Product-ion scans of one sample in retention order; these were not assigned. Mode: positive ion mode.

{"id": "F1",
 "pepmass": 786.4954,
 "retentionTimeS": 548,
 "mz": [117.0881, 175.1251, 255.1429, 727.4660, 727.8085, 742.4698, 757.4835, 758.0046, 784.2621, 786.4960],
 "rel_int": [30, 28, 23, 26, 25, 33, 25, 38, 26, 999]}

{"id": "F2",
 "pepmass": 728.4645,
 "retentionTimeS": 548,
 "mz": [144.0729, 389.2323, 447.2767, 505.3168, 563.3569, 621.3907, 668.4250, 725.4263, 726.7548, 728.4664],
 "rel_int": [15, 15, 18, 19, 12, 14, 11, 18, 21, 999]}

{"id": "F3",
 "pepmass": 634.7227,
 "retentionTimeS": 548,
 "mz": [115.0696, 117.0901, 349.1665, 549.3533, 631.8787, 632.0304, 632.1262, 632.3668, 632.8770, 634.7205],
 "rel_int": [69, 43, 54, 46, 46, 47, 68, 65, 43, 999]}

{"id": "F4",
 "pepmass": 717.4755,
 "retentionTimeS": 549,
 "mz": [117.0858, 175.1253, 313.1859, 389.2340, 447.2704, 505.3095, 563.3544, 621.3907, 679.4284, 713.7761],
 "rel_int": [896, 627, 767, 997, 999, 956, 851, 586, 629, 644]}

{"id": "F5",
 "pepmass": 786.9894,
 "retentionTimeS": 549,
 "mz": [115.0690, 233.1825, 477.2823, 505.3152, 727.4513, 731.7828, 742.4741, 757.4875, 757.9835, 786.9880],
 "rel_int": [44, 33, 32, 29, 34, 26, 34, 37, 29, 999]}

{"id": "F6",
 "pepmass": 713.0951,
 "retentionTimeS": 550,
 "mz": [133.0794, 175.1255, 305.1390, 389.2256, 505.3104, 579.3403, 658.3948, 710.3959, 711.3994, 713.0934],
 "rel_int": [31, 33, 28, 35, 28, 30, 31, 40, 34, 999]}

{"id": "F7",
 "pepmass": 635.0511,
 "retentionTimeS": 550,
 "mz": [117.0842, 313.1841, 336.1924, 407.2138, 447.2632, 505.3045, 632.1204, 632.3651, 633.0052, 635.0499],
 "rel_int": [42, 35, 50, 36, 68, 44, 61, 41, 34, 999]}

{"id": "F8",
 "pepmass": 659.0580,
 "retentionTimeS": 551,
 "mz": [117.0880, 197.1046, 331.1880, 375.1829, 447.2661, 448.2734, 461.2578, 634.7133, 635.0491, 659.0552],
 "rel_int": [95, 100, 100, 93, 92, 93, 93, 181, 175, 999]}

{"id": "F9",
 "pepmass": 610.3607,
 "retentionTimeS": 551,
 "mz": [133.0785, 175.1212, 177.1025, 313.1815, 389.2253, 421.2118, 447.2630, 454.2600, 607.3691, 610.3617],
 "rel_int": [220, 215, 196, 183, 340, 168, 261, 165, 179, 999]}

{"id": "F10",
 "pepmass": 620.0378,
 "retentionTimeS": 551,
 "mz": [117.0814, 389.2229, 447.2641, 505.3024, 539.9705, 563.3481, 570.3427, 617.3802, 618.3334, 620.0369],
 "rel_int": [34, 35, 55, 60, 42, 36, 32, 43, 35, 999]}

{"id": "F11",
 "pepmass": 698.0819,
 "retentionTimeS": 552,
 "mz": [305.1360, 419.2368, 493.2763, 639.0555, 649.3799, 684.9122, 695.4005, 696.0553, 696.3756, 698.0793],
 "rel_int": [29, 29, 29, 40, 29, 30, 46, 43, 32, 999]}

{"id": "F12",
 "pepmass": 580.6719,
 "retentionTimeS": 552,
 "mz": [108.0809, 115.0686, 255.1418, 346.1701, 389.2267, 395.2224, 463.2608, 505.3079, 506.3086, 580.6698],
 "rel_int": [117, 81, 94, 63, 92, 93, 74, 68, 62, 999]}

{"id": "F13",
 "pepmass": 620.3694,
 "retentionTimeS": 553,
 "mz": [331.1877, 349.1635, 389.2266, 393.9453, 447.2715, 477.9591, 505.2936, 539.9670, 557.9834, 620.3690],
 "rel_int": [48, 38, 61, 42, 38, 48, 52, 77, 53, 999]}

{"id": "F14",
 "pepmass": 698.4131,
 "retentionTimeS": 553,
 "mz": [99.0755, 117.0814, 133.0774, 411.2213, 493.2765, 623.3683, 643.7267, 696.0578, 696.3807, 698.4130],
 "rel_int": [26, 47, 32, 28, 32, 27, 31, 29, 32, 999]}

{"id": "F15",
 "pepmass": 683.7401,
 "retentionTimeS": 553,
 "mz": [133.0745, 432.2472, 475.2709, 498.2938, 579.3306, 635.3660, 680.7177, 681.0564, 681.3980, 683.7393],
 "rel_int": [30, 19, 19, 26, 24, 25, 29, 22, 21, 999]}

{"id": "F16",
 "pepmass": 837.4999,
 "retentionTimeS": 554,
 "mz": [175.1191, 380.7267, 409.2428, 447.2576, 467.2790, 491.2490, 496.2932, 791.1382, 808.5007, 837.4997],
 "rel_int": [51, 34, 36, 39, 34, 34, 32, 30, 38, 999]}

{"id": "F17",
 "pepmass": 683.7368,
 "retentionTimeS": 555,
 "mz": [117.0824, 175.1196, 191.1198, 405.2162, 629.0505, 635.3648, 681.0510, 681.3972, 681.7089, 683.7369],
 "rel_int": [31, 26, 24, 24, 30, 39, 71, 28, 31, 999]}

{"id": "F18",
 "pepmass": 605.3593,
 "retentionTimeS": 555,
 "mz": [117.0826, 184.8764, 352.1844, 389.2276, 429.2497, 447.2683, 505.3009, 549.3203, 603.4106, 605.3571],
 "rel_int": [39, 70, 42, 61, 50, 54, 42, 34, 46, 999]}

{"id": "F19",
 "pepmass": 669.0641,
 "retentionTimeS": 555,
 "mz": [99.0737, 389.2321, 433.2475, 447.2579, 491.2843, 535.3033, 666.0461, 666.3782, 667.3593, 669.0613],
 "rel_int": [23, 24, 27, 32, 22, 21, 28, 62, 34, 999]}

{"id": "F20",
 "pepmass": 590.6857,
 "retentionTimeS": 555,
 "mz": [117.0826, 255.1366, 410.7180, 447.2615, 493.3038, 505.2898, 588.0823, 588.3310, 588.5973, 590.6824],
 "rel_int": [81, 48, 43, 92, 41, 46, 47, 78, 56, 999]}

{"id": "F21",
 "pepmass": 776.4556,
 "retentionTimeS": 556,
 "mz": [97.0561, 117.0833, 175.1195, 184.8782, 389.2198, 438.2070, 505.2967, 666.3900, 729.3980, 776.4534],
 "rel_int": [45, 62, 58, 46, 70, 42, 54, 50, 97, 999]}

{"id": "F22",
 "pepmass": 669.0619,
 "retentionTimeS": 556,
 "mz": [99.0729, 115.0675, 133.0760, 177.1036, 363.1770, 650.3583, 666.0340, 666.6985, 667.3600, 669.0602],
 "rel_int": [35, 41, 38, 36, 36, 34, 33, 32, 50, 999]}

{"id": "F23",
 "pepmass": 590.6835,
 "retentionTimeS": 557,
 "mz": [117.0833, 175.1181, 184.8757, 333.1605, 389.2246, 435.2217, 447.2646, 588.0764, 588.3281, 590.6839],
 "rel_int": [47, 41, 40, 49, 42, 53, 44, 43, 54, 999]}

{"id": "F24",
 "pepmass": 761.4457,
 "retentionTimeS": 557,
 "mz": [133.0820, 177.1062, 535.2972, 757.4637, 757.9667, 758.4695, 758.9689, 759.0975, 759.4700, 761.4413],
 "rel_int": [28, 28, 26, 383, 999, 831, 371, 40, 159, 584]}

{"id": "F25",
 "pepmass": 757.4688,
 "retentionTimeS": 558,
 "mz": [117.0837, 233.1567, 389.2268, 447.2621, 505.2982, 563.3394, 621.3793, 732.4258, 732.7666, 757.4691],
 "rel_int": [24, 10, 21, 19, 17, 14, 10, 12, 13, 999]}

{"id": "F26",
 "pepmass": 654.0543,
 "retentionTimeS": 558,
 "mz": [117.0843, 347.1783, 389.2244, 391.2037, 405.2132, 407.1900, 447.2576, 463.2572, 605.3761, 654.0543],
 "rel_int": [27, 31, 27, 39, 26, 29, 35, 26, 30, 999]}

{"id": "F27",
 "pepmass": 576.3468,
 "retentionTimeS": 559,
 "mz": [103.0296, 115.0689, 117.0815, 133.0781, 331.1888, 371.2318, 391.2073, 449.2423, 573.3489, 576.3458],
 "rel_int": [50, 58, 64, 90, 43, 44, 43, 43, 45, 999]}

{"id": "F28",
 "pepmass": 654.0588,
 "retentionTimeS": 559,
 "mz": [115.0698, 117.0836, 157.1117, 363.1685, 375.2087, 389.2295, 447.2542, 505.3048, 652.3878, 654.0575],
 "rel_int": [31, 52, 31, 31, 30, 36, 32, 32, 37, 999]}

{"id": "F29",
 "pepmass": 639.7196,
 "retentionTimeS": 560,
 "mz": [319.1516, 381.7134, 389.2238, 465.2418, 563.3413, 637.1440, 637.3867, 637.6322, 638.0272, 639.7180],
 "rel_int": [29, 34, 50, 27, 30, 35, 54, 40, 32, 999]}

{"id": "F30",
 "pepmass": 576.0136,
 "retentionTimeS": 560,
 "mz": [191.1176, 374.2235, 389.2219, 390.2370, 433.2249, 446.2585, 496.2967, 505.3197, 574.3510, 576.0118],
 "rel_int": [84, 55, 73, 51, 51, 70, 58, 59, 68, 999]}

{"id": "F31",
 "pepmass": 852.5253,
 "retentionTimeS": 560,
 "mz": [117.0863, 175.1268, 233.1636, 389.2250, 753.4402, 810.1455, 810.4702, 810.7995, 850.8140, 852.5268],
 "rel_int": [40, 25, 32, 29, 25, 27, 40, 39, 27, 999]}

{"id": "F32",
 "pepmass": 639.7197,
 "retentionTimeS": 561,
 "mz": [103.0336, 117.0815, 157.1124, 363.1786, 389.2316, 447.2618, 505.3103, 581.3124, 637.3865, 639.7184],
 "rel_int": [43, 28, 28, 31, 27, 36, 31, 29, 41, 999]}

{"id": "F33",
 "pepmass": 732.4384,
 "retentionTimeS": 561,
 "mz": [89.0527, 177.1021, 455.7447, 672.7404, 673.0802, 673.4011, 678.3984, 729.4045, 730.4054, 732.4374],
 "rel_int": [26, 38, 35, 27, 25, 31, 23, 26, 31, 999]}

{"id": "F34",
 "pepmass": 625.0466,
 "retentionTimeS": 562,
 "mz": [115.0681, 117.0841, 133.0762, 255.1454, 363.1764, 609.3415, 621.9977, 622.3587, 623.3419, 625.0444],
 "rel_int": [35, 33, 36, 33, 42, 38, 89, 35, 53, 999]}

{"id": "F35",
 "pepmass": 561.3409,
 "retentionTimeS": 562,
 "mz": [184.8811, 219.1461, 273.1505, 389.2270, 439.2316, 447.2653, 525.4411, 535.3253, 559.3497, 561.3377],
 "rel_int": [109, 74, 80, 135, 92, 80, 73, 77, 74, 999]}

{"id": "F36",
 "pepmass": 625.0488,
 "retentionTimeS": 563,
 "mz": [89.0529, 117.0853, 319.1524, 363.1745, 373.2115, 435.2348, 447.2700, 621.9991, 622.9929, 625.0490],
 "rel_int": [47, 35, 30, 39, 33, 33, 51, 103, 44, 999]}

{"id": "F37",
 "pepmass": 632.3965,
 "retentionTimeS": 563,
 "mz": [117.0848, 186.1191, 380.2273, 389.2269, 409.2400, 425.2385, 438.2650, 447.2672, 537.3011, 629.7061],
 "rel_int": [472, 477, 585, 800, 524, 625, 470, 999, 454, 703]}

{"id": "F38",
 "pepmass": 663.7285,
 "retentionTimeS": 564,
 "mz": [99.0733, 117.0853, 389.2243, 448.2697, 505.3134, 639.3907, 639.7154, 640.0623, 644.0616, 663.7277],
 "rel_int": [58, 62, 65, 56, 63, 59, 72, 63, 88, 999]}

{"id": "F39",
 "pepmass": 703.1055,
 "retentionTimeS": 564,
 "mz": [117.0858, 233.1723, 432.2618, 446.2656, 498.2901, 519.3147, 625.0572, 649.0615, 701.0598, 703.1046],
 "rel_int": [23, 17, 17, 18, 18, 25, 20, 21, 17, 999]}

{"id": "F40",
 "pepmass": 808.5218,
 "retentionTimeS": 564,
 "mz": [144.0715, 157.1175, 186.1169, 447.2756, 491.2967, 563.3549, 608.3826, 621.3889, 756.4549, 808.5230],
 "rel_int": [13, 14, 12, 18, 19, 16, 14, 16, 12, 999]}

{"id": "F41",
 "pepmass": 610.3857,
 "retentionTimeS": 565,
 "mz": [117.0889, 344.2001, 352.1986, 381.2175, 389.2355, 447.2756, 505.3090, 526.3227, 563.3484, 610.3823],
 "rel_int": [62, 36, 36, 38, 42, 60, 45, 38, 39, 999]}

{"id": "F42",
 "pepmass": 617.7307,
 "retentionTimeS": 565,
 "mz": [117.0878, 374.2140, 389.2365, 409.7582, 432.2581, 447.2747, 467.2856, 563.3617, 614.7085, 615.3739],
 "rel_int": [951, 554, 720, 794, 962, 999, 614, 661, 560, 594]}

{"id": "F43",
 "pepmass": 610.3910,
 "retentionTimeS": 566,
 "mz": [117.0878, 133.0825, 377.2045, 389.2399, 391.2181, 447.2828, 505.3234, 526.3220, 563.3624, 610.3917],
 "rel_int": [25, 26, 26, 33, 35, 47, 36, 26, 42, 999]}

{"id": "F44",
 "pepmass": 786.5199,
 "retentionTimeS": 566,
 "mz": [117.0872, 389.2377, 447.2833, 505.3225, 563.3621, 679.4488, 766.1569, 766.4884, 766.8131, 786.5200],
 "rel_int": [20, 20, 25, 14, 14, 12, 17, 18, 22, 999]}

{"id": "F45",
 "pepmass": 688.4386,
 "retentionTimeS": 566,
 "mz": [175.1289, 405.2365, 490.3020, 506.3248, 535.3352, 563.3549, 668.4120, 685.4202, 685.7448, 688.4376],
 "rel_int": [17, 25, 19, 18, 17, 17, 16, 19, 18, 999]}

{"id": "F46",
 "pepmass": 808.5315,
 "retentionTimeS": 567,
 "mz": [175.1242, 563.3622, 665.4228, 751.4745, 766.4781, 767.1440, 804.8387, 805.1609, 805.5008, 808.5332],
 "rel_int": [18, 19, 17, 18, 28, 18, 24, 20, 22, 999]}

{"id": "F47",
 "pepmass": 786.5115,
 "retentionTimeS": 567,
 "mz": [117.0870, 186.1145, 447.2788, 505.3162, 563.3582, 621.3939, 737.4720, 766.1457, 766.4776, 786.5120],
 "rel_int": [14, 10, 15, 16, 10, 19, 12, 14, 13, 999]}

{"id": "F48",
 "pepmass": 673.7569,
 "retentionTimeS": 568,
 "mz": [133.0826, 361.2077, 371.2139, 381.2154, 433.2598, 447.2721, 670.7285, 671.9069, 672.1588, 673.7548],
 "rel_int": [15, 16, 17, 17, 18, 26, 17, 40, 28, 999]}

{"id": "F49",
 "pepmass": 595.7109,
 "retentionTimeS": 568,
 "mz": [108.0820, 275.1369, 351.2124, 389.2346, 409.2495, 447.2746, 505.3145, 533.3185, 563.3547, 595.7090],
 "rel_int": [24, 26, 26, 35, 22, 46, 25, 24, 29, 999]}

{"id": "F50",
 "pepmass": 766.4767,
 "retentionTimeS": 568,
 "mz": [87.0396, 108.0820, 117.0867, 175.1274, 233.1688, 447.2662, 535.3196, 541.3186, 712.4297, 766.4759],
 "rel_int": [39, 32, 52, 32, 40, 32, 29, 30, 35, 999]}

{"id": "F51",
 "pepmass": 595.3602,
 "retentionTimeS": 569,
 "mz": [117.0830, 137.0933, 331.1869, 347.1805, 388.2249, 388.7206, 389.2281, 447.2628, 449.2442, 595.3599],
 "rel_int": [25, 23, 27, 25, 31, 26, 51, 28, 26, 999]}

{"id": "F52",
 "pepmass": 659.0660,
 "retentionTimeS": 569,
 "mz": [99.0741, 117.0843, 133.0775, 175.1240, 419.2317, 540.3089, 637.3737, 639.3671, 656.0369, 659.0634],
 "rel_int": [24, 43, 28, 20, 20, 30, 20, 40, 26, 999]}

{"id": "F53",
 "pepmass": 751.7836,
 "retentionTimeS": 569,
 "mz": [133.0770, 396.2237, 461.2630, 483.2661, 497.2897, 507.2881, 534.3203, 703.0890, 705.0662, 751.7825],
 "rel_int": [39, 23, 25, 19, 19, 20, 19, 19, 21, 999]}

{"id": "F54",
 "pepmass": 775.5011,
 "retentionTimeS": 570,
 "mz": [117.0837, 175.1217, 233.1615, 389.2259, 447.2649, 505.3036, 563.3420, 621.3797, 679.4203, 751.4563],
 "rel_int": [620, 495, 432, 999, 629, 874, 826, 473, 450, 422]}

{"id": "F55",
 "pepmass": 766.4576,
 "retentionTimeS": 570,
 "mz": [89.0545, 115.0701, 117.0844, 175.1220, 177.1035, 233.1635, 377.1961, 712.4117, 719.4100, 766.4576],
 "rel_int": [35, 42, 48, 55, 39, 37, 33, 35, 35, 999]}

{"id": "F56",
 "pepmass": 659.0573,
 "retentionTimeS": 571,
 "mz": [117.0825, 175.1215, 389.2203, 424.2424, 447.2615, 449.2360, 491.2854, 623.3570, 657.3701, 659.0559],
 "rel_int": [20, 15, 20, 13, 19, 13, 13, 13, 17, 999]}

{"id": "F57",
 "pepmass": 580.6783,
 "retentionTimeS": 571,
 "mz": [108.0745, 361.1917, 389.2250, 405.2160, 433.2551, 438.2555, 447.2568, 453.2635, 505.3001, 580.6779],
 "rel_int": [31, 37, 31, 32, 35, 40, 58, 40, 31, 999]}

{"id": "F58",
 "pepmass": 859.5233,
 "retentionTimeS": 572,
 "mz": [108.0757, 117.0810, 215.1347, 419.2285, 447.2587, 505.2970, 563.3302, 709.4166, 857.2217, 859.5233],
 "rel_int": [11, 15, 12, 11, 12, 11, 14, 11, 11, 999]}

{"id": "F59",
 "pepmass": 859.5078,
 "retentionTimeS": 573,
 "mz": [117.0796, 186.1072, 535.3019, 593.3345, 800.7924, 814.7897, 815.1251, 815.4646, 856.4987, 859.5075],
 "rel_int": [28, 25, 28, 21, 25, 25, 46, 35, 31, 999]}

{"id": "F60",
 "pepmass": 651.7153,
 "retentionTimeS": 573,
 "mz": [117.0811, 389.2136, 396.2066, 425.2242, 447.2516, 467.2655, 595.3109, 629.6915, 630.0267, 649.3587],
 "rel_int": [668, 782, 721, 581, 999, 608, 572, 825, 620, 695]}

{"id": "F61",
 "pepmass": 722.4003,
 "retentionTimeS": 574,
 "mz": [99.0706, 117.0775, 133.0715, 233.1503, 407.1855, 468.2512, 505.2639, 668.0341, 673.7078, 722.4006],
 "rel_int": [20, 16, 24, 18, 15, 15, 15, 16, 15, 999]}

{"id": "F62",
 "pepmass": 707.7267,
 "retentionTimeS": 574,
 "mz": [89.0495, 117.0795, 177.0947, 333.1545, 405.2028, 653.3385, 659.0376, 659.3681, 705.7057, 707.7260],
 "rel_int": [20, 20, 15, 23, 17, 16, 16, 22, 21, 999]}

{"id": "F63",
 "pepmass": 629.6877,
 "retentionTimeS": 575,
 "mz": [117.0786, 331.1742, 389.2110, 439.2287, 447.2416, 505.2834, 621.3524, 627.8367, 628.0862, 629.6871],
 "rel_int": [21, 22, 29, 33, 31, 24, 25, 54, 67, 999]}

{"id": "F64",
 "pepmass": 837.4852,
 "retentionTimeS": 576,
 "mz": [117.0787, 157.0868, 389.2031, 447.2473, 496.2786, 621.3505, 785.7643, 786.1125, 815.4630, 837.4861],
 "rel_int": [15, 14, 21, 17, 15, 14, 17, 13, 14, 999]}

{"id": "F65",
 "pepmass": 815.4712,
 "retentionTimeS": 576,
 "mz": [117.0781, 389.2069, 445.2295, 447.2481, 448.2401, 505.2826, 563.3168, 679.3855, 737.4222, 815.4746],
 "rel_int": [14, 15, 13, 15, 15, 19, 14, 14, 14, 999]}

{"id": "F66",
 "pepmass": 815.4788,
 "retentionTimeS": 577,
 "mz": [175.1150, 233.1510, 447.2513, 563.3210, 621.3550, 679.3887, 737.4219, 770.7635, 771.0988, 815.4808],
 "rel_int": [12, 15, 21, 21, 19, 19, 15, 15, 14, 999]}

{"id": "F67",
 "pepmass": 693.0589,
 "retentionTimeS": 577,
 "mz": [133.0714, 151.0703, 388.2012, 447.2450, 497.2657, 565.3010, 644.6941, 690.3861, 691.4089, 693.0576],
 "rel_int": [15, 13, 17, 14, 12, 15, 13, 12, 15, 999]}

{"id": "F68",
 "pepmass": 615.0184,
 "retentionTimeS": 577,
 "mz": [108.0742, 195.1018, 359.1852, 389.2137, 419.2242, 447.2467, 505.2854, 535.3069, 563.3210, 615.0174],
 "rel_int": [24, 15, 16, 29, 15, 29, 36, 17, 21, 999]}

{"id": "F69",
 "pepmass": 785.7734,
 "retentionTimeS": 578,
 "mz": [144.0644, 418.2093, 628.3562, 707.7401, 731.3925, 732.0789, 736.7490, 737.0820, 783.4321, 785.7739],
 "rel_int": [29, 31, 26, 23, 45, 31, 37, 27, 32, 999]}

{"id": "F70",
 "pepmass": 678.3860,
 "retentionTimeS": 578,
 "mz": [99.0699, 133.0715, 157.1101, 675.3593, 675.6151, 675.8613, 676.0277, 676.1222, 676.3723, 678.3832],
 "rel_int": [25, 32, 26, 55, 52, 36, 33, 21, 29, 999]}

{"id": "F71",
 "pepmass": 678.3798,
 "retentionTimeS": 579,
 "mz": [117.0794, 175.1150, 463.2390, 623.3312, 675.3597, 675.6232, 675.6874, 675.8589, 676.1054, 678.3798],
 "rel_int": [26, 17, 18, 16, 34, 30, 18, 23, 19, 999]}

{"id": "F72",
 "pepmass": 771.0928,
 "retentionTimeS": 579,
 "mz": [89.0512, 133.0693, 403.2054, 716.7187, 722.3884, 722.7286, 768.4234, 768.6817, 768.9356, 771.0930],
 "rel_int": [25, 23, 22, 25, 44, 33, 23, 25, 24, 999]}

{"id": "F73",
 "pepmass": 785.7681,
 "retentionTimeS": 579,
 "mz": [115.0608, 144.0636, 330.6649, 693.0603, 730.7167, 731.7295, 732.0657, 737.4047, 741.7475, 785.7667],
 "rel_int": [36, 27, 25, 29, 24, 24, 30, 52, 35, 999]}

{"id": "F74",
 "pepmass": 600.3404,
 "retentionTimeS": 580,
 "mz": [117.0776, 336.1530, 389.2104, 419.2145, 433.2271, 447.2428, 521.2815, 535.2783, 593.3324, 600.3376],
 "rel_int": [33, 20, 24, 22, 24, 36, 23, 28, 20, 999]}

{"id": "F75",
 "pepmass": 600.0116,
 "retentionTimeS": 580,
 "mz": [99.0697, 117.0809, 157.1058, 331.1815, 389.2160, 405.2039, 447.2495, 448.2461, 505.2861, 600.0117],
 "rel_int": [30, 28, 20, 27, 26, 27, 25, 26, 26, 999]}

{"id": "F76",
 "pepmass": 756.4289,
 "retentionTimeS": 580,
 "mz": [117.0794, 233.1561, 377.1786, 382.1862, 651.3618, 702.7252, 707.7391, 708.0656, 754.4279, 756.4277],
 "rel_int": [23, 22, 27, 27, 21, 20, 40, 47, 24, 999]}

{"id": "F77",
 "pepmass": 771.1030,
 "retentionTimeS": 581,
 "mz": [99.0695, 133.0715, 144.0637, 151.0702, 157.1057, 527.2805, 692.7165, 724.0723, 769.4268, 771.1017],
 "rel_int": [22, 20, 26, 23, 24, 21, 23, 20, 20, 999]}

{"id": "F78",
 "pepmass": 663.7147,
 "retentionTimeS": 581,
 "mz": [117.0783, 133.0734, 377.1781, 395.2064, 403.2154, 419.2180, 447.2545, 615.3530, 661.3759, 663.7128],
 "rel_int": [19, 15, 23, 15, 18, 15, 18, 17, 16, 999]}

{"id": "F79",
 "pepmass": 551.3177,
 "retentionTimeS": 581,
 "mz": [351.1935, 368.6746, 380.1909, 380.2241, 389.2130, 409.2179, 447.2465, 505.2832, 505.3414, 551.3171],
 "rel_int": [54, 56, 50, 52, 69, 68, 62, 51, 70, 999]}

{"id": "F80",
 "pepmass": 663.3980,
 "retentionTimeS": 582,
 "mz": [117.0823, 133.0775, 233.1596, 429.2528, 432.7377, 447.2613, 563.3452, 653.3571, 661.4013, 663.3971],
 "rel_int": [29, 14, 16, 14, 14, 26, 14, 14, 14, 999]}

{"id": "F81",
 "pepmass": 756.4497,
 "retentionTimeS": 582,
 "mz": [345.1886, 403.2236, 419.2298, 424.2488, 556.3059, 563.3174, 579.3369, 585.3304, 647.8257, 756.4512],
 "rel_int": [13, 16, 17, 15, 16, 13, 14, 15, 14, 999]}

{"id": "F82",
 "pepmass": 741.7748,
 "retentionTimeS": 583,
 "mz": [419.2300, 421.2193, 461.2551, 483.2684, 693.0797, 693.4090, 694.7310, 739.0759, 739.4351, 741.7750],
 "rel_int": [17, 16, 20, 15, 21, 22, 17, 17, 18, 999]}

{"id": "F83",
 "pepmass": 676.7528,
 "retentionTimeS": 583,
 "mz": [117.0832, 313.1753, 447.2631, 483.2657, 505.2988, 512.2845, 563.3408, 621.3725, 673.3981, 673.7286],
 "rel_int": [595, 702, 851, 572, 999, 934, 568, 714, 918, 681]}

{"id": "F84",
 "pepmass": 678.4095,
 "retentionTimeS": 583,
 "mz": [305.1374, 331.1881, 380.2159, 389.2249, 396.2174, 409.2425, 447.2649, 512.2958, 563.3398, 678.4102],
 "rel_int": [15, 16, 21, 17, 16, 17, 25, 15, 16, 999]}

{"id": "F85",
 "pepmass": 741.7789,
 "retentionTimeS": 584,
 "mz": [133.0782, 175.1209, 419.2372, 439.2418, 505.3003, 511.3000, 687.4078, 688.0694, 711.4017, 741.7792],
 "rel_int": [13, 15, 13, 14, 16, 13, 16, 13, 14, 999]}

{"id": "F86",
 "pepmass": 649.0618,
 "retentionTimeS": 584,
 "mz": [115.0688, 117.0845, 175.1207, 357.1941, 375.2086, 389.2259, 424.2405, 447.2671, 621.3791, 649.0607],
 "rel_int": [23, 24, 23, 19, 22, 31, 23, 27, 19, 999]}

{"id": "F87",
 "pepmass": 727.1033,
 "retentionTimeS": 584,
 "mz": [99.0737, 175.1248, 177.1011, 381.2231, 417.2356, 504.8000, 667.3783, 723.4377, 724.4048, 727.1047],
 "rel_int": [15, 16, 16, 18, 17, 17, 16, 18, 19, 999]}

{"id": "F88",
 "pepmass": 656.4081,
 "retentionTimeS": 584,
 "mz": [117.0847, 319.1516, 351.2055, 374.2023, 380.2199, 389.2267, 403.2204, 447.2669, 461.2594, 653.3917],
 "rel_int": [762, 653, 528, 999, 561, 648, 704, 808, 545, 586]}

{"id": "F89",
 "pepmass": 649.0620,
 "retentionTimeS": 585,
 "mz": [117.0820, 175.1244, 389.2258, 419.2335, 447.2651, 449.2469, 563.3467, 621.3787, 623.3630, 649.0620],
 "rel_int": [14, 19, 19, 15, 23, 20, 14, 24, 13, 999]}

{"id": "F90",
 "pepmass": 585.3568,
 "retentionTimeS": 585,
 "mz": [331.1895, 380.2278, 389.2255, 429.2516, 433.2474, 447.2633, 505.2994, 563.3457, 583.8393, 585.3559],
 "rel_int": [18, 20, 34, 20, 25, 32, 31, 19, 21, 999]}

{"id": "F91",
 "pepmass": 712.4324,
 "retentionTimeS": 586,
 "mz": [117.0850, 446.2588, 663.7333, 664.0684, 709.4158, 709.9421, 710.1835, 710.4452, 710.6906, 712.4311],
 "rel_int": [34, 18, 19, 31, 16, 21, 27, 29, 27, 999]}

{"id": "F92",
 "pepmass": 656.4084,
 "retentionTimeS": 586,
 "mz": [371.2152, 375.2109, 377.1926, 380.2231, 389.2257, 403.2226, 447.2640, 461.2611, 634.3896, 634.7208],
 "rel_int": [578, 686, 571, 575, 999, 716, 686, 560, 573, 679]}

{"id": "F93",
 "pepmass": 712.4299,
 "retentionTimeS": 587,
 "mz": [419.2380, 490.2842, 663.7314, 664.0627, 709.4244, 709.9276, 710.1906, 710.4280, 710.6845, 712.4298],
 "rel_int": [22, 16, 21, 21, 18, 16, 43, 29, 15, 999]}

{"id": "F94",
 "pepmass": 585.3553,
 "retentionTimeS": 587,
 "mz": [117.0849, 351.2029, 375.2105, 389.2332, 409.2371, 409.7374, 429.2542, 447.2647, 491.2845, 585.3542],
 "rel_int": [20, 20, 37, 28, 21, 21, 20, 35, 24, 999]}

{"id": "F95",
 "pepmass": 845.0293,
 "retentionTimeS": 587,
 "mz": [175.1220, 447.2645, 505.3000, 563.3404, 621.3783, 790.4736, 790.8070, 841.8581, 843.5141, 845.0314],
 "rel_int": [27, 28, 20, 22, 18, 31, 26, 20, 48, 999]}

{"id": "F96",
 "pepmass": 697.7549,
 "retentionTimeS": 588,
 "mz": [352.1885, 381.2132, 388.2223, 521.2913, 607.3623, 649.0589, 649.3931, 649.7233, 695.0652, 697.7542],
 "rel_int": [17, 22, 21, 19, 19, 19, 30, 17, 19, 999]}

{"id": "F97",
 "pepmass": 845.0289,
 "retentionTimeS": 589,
 "mz": [175.1231, 447.2619, 505.3039, 563.3383, 790.1382, 790.4737, 790.8080, 791.1469, 843.5201, 845.0291],
 "rel_int": [21, 17, 18, 22, 27, 37, 27, 21, 34, 999]}

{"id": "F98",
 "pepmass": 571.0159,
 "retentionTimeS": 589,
 "mz": [117.0825, 184.8762, 322.1833, 380.2228, 389.2260, 447.2627, 496.2910, 505.2969, 563.3416, 571.0149],
 "rel_int": [36, 18, 17, 25, 43, 24, 17, 23, 18, 999]}

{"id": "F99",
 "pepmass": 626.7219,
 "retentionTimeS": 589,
 "mz": [347.1793, 371.2144, 388.2149, 389.2260, 405.2208, 417.2368, 446.2563, 447.2631, 475.2751, 563.3368],
 "rel_int": [488, 460, 654, 772, 456, 506, 483, 999, 500, 578]}

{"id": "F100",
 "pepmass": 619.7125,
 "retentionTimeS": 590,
 "mz": [117.0840, 175.1222, 313.1787, 331.1907, 389.2272, 419.2351, 424.2433, 447.2653, 505.2996, 619.7111],
 "rel_int": [32, 20, 20, 24, 28, 30, 18, 36, 24, 999]}

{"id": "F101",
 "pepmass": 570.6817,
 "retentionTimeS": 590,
 "mz": [284.2782, 313.1770, 331.1960, 350.1906, 372.2282, 389.2247, 447.2637, 505.3033, 564.3357, 570.6810],
 "rel_int": [18, 17, 16, 16, 17, 26, 38, 34, 16, 999]}

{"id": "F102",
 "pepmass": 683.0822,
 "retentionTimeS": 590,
 "mz": [117.0828, 172.0984, 375.2134, 405.2228, 417.2379, 419.2363, 511.8005, 634.3842, 680.3931, 683.0814],
 "rel_int": [19, 16, 15, 16, 23, 15, 18, 21, 14, 999]}

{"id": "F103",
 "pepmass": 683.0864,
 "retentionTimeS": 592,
 "mz": [115.0684, 157.1140, 175.1225, 177.1041, 433.2495, 447.2682, 453.2697, 511.3077, 634.3884, 683.0858],
 "rel_int": [11, 15, 13, 11, 10, 20, 11, 16, 18, 999]}

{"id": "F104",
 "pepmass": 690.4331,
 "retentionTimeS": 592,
 "mz": [115.0686, 173.0882, 175.1262, 305.1392, 367.2011, 389.2287, 396.2198, 438.2625, 447.2666, 512.2983],
 "rel_int": [724, 587, 574, 722, 579, 999, 859, 683, 658, 554]}

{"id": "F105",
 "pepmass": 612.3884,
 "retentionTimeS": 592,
 "mz": [117.0834, 361.2036, 366.2135, 389.2286, 409.2387, 419.2347, 424.2469, 438.2632, 447.2670, 453.2658],
 "rel_int": [685, 535, 479, 805, 671, 485, 999, 809, 829, 526]}

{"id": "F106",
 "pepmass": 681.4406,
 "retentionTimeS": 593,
 "mz": [117.0856, 389.2357, 447.2730, 468.2811, 505.3115, 519.3094, 548.3342, 563.3499, 678.4192, 679.4213],
 "rel_int": [539, 624, 670, 460, 464, 440, 483, 459, 621, 999]}

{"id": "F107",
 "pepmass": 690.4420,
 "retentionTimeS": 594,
 "mz": [313.1856, 367.2034, 380.2286, 389.2336, 421.2237, 425.2373, 454.2615, 505.3072, 668.0806, 668.4191],
 "rel_int": [570, 540, 644, 626, 511, 585, 683, 619, 602, 999]}

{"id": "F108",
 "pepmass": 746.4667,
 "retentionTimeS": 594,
 "mz": [449.2545, 483.2730, 504.3023, 681.4073, 697.4337, 697.7625, 698.1021, 698.4323, 743.4365, 746.4652],
 "rel_int": [19, 19, 19, 18, 25, 32, 51, 20, 19, 999]}

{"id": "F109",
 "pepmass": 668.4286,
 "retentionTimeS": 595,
 "mz": [108.0823, 117.0876, 371.2280, 395.2404, 431.2614, 439.2594, 447.2836, 621.3967, 666.4164, 668.4279],
 "rel_int": [15, 19, 14, 11, 11, 12, 16, 11, 11, 999]}

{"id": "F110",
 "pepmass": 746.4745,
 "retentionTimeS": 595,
 "mz": [117.0857, 133.0801, 403.7368, 424.7632, 482.2974, 692.4288, 697.4396, 697.7781, 698.1091, 746.4747],
 "rel_int": [16, 16, 13, 16, 14, 17, 22, 14, 27, 999]}

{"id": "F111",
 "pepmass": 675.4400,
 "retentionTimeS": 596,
 "mz": [117.0863, 389.2410, 432.2563, 432.7588, 447.2801, 461.2751, 461.7722, 490.2972, 653.7533, 673.4219],
 "rel_int": [530, 677, 671, 569, 591, 572, 528, 748, 659, 999]}

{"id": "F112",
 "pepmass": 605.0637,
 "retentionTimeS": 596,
 "mz": [117.0896, 197.1126, 344.2078, 389.2416, 433.2690, 447.2837, 489.3027, 505.3237, 603.3989, 605.0638],
 "rel_int": [17, 17, 19, 29, 19, 27, 18, 22, 31, 999]}

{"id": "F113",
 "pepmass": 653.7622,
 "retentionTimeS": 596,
 "mz": [99.0759, 108.0851, 175.1331, 313.1918, 388.2370, 447.2827, 505.3208, 651.4229, 651.6807, 653.7606],
 "rel_int": [17, 22, 14, 14, 17, 36, 18, 21, 23, 999]}

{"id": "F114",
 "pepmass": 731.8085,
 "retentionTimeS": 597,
 "mz": [361.2123, 388.2368, 432.2713, 535.3400, 577.3658, 682.7779, 683.1071, 683.4365, 683.7733, 731.8073],
 "rel_int": [15, 15, 12, 12, 13, 18, 26, 15, 12, 999]}

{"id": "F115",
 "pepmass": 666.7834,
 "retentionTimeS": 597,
 "mz": [117.0895, 333.1806, 381.2277, 389.2421, 410.2496, 439.2675, 447.2836, 449.2668, 505.3241, 621.4031],
 "rel_int": [923, 576, 532, 943, 587, 550, 999, 648, 585, 871]}

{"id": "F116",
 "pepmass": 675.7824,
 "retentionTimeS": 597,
 "mz": [319.1659, 377.2054, 389.2415, 447.2821, 461.2813, 467.3007, 653.4260, 653.7595, 654.0882, 673.6940],
 "rel_int": [424, 544, 450, 396, 386, 505, 801, 999, 608, 495]}

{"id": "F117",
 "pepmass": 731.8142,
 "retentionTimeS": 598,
 "mz": [115.0723, 133.0850, 375.2279, 405.2405, 447.2751, 453.2851, 519.3223, 683.1231, 709.4807, 731.8125],
 "rel_int": [12, 22, 11, 13, 11, 13, 14, 12, 12, 999]}

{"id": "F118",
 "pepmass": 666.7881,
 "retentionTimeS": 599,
 "mz": [117.0898, 175.1309, 389.2474, 410.2552, 447.2863, 468.2961, 563.3707, 621.4068, 663.4276, 663.7639],
 "rel_int": [622, 515, 441, 510, 999, 461, 646, 522, 962, 795]}

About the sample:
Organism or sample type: Mus musculus
Acquired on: maXis
Study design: Fecal metabolomics of young male mice given human milk oligosaccharides or related oligosaccharides (2FL, 3SL, 6SL, GOS, pooled HMO) in drinking water. Feces were sampled before, during and after treatment to follow the metabolic effect over time.
Time: day of treatment: d4
Treatment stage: Treatment
Treatment: 3SL in drinking water
Material: feces
Method: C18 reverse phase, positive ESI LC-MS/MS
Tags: Metabolomics
Accession: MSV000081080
